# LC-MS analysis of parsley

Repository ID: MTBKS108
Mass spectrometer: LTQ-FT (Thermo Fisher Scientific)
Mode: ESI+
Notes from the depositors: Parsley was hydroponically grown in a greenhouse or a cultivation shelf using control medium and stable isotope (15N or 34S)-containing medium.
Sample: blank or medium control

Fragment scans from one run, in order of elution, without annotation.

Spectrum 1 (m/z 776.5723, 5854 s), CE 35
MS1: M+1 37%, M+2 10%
256.975 7
265.019 6
267.222 3
272.878 9
300.976 10
309.214 6
353.281 4
432.798 3
503.400 3
509.213 4
521.024 5
526.728 3
591.190 13
591.922 5
605.457 3
671.404 4
759.379 100
760.459 83

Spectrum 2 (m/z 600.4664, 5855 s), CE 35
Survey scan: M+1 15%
327.236 4
415.242 100
581.596 5
582.690 12
583.364 17

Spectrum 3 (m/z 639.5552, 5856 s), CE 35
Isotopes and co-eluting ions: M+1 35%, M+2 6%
205.077 6
219.028 4
233.041 4
369.354 13
371.376 20
387.212 35
388.199 4
389.302 100
390.682 4
406.313 15
407.037 47
430.338 4
579.450 5
592.931 4
607.553 5
611.516 23
620.778 24
621.476 76

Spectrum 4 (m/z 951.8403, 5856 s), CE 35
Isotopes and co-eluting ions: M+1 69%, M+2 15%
431.219 11
683.296 4
697.628 38
698.867 5
920.950 4
932.662 5
933.930 10
935.138 11
935.938 100

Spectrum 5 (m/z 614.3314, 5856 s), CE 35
309.152 11
323.084 12
381.181 11
395.194 11
415.382 79
441.427 10
465.272 9
525.438 13
535.560 10
539.320 12
567.733 23
568.595 17
577.619 18
578.779 12
583.326 10
595.490 61
596.393 59
597.324 100

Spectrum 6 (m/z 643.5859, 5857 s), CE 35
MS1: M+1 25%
221.103 7
389.480 13
459.335 100
529.848 8
558.543 8
560.851 9
568.021 14
581.675 10
589.898 8
595.501 8
599.069 7
599.695 16
609.390 15
613.182 10
615.801 10
625.740 19
626.583 82
627.444 51

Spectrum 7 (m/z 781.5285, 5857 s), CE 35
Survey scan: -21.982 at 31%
437.425 12
485.428 13
493.121 14
568.731 14
579.460 13
613.670 29
667.569 16
682.985 13
685.742 22
686.709 13
688.816 16
723.088 20
735.473 16
737.549 22
738.514 30
752.925 17
762.431 17
763.636 100

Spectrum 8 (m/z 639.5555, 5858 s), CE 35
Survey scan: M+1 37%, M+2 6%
205.020 8
219.126 4
233.085 6
303.142 5
369.235 15
371.434 15
387.294 34
389.310 100
406.388 29
407.142 43
430.170 5
563.330 4
579.613 7
603.617 5
611.742 22
620.720 27
621.561 83
622.470 7

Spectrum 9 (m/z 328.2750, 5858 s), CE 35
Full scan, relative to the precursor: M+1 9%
96.954 5
111.019 5
129.008 7
143.066 5
155.076 5
169.027 5
213.146 6
214.065 5
227.098 7
228.158 5
249.209 9
250.284 5
282.328 5
291.363 5
292.272 4
299.324 5
309.328 90
310.289 100

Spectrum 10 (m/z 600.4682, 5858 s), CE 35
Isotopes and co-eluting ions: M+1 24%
221.006 4
371.402 4
415.289 100
581.754 6
582.565 8
583.260 22

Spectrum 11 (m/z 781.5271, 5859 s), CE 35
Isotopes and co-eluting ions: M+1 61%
405.805 16
455.252 16
478.515 14
507.438 20
517.452 44
613.521 59
614.476 29
681.341 14
693.444 19
704.125 17
723.689 13
725.012 13
735.447 27
737.748 20
741.286 18
758.293 20
762.835 100
763.634 51

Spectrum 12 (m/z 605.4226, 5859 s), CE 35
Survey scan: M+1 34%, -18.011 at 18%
394.993 5
433.421 6
437.299 100
438.357 21
474.807 13
501.560 7
517.823 8
525.339 6
531.349 5
542.896 7
544.690 13
546.537 6
547.450 11
569.190 7
574.315 5
586.562 39
587.532 58
588.598 5
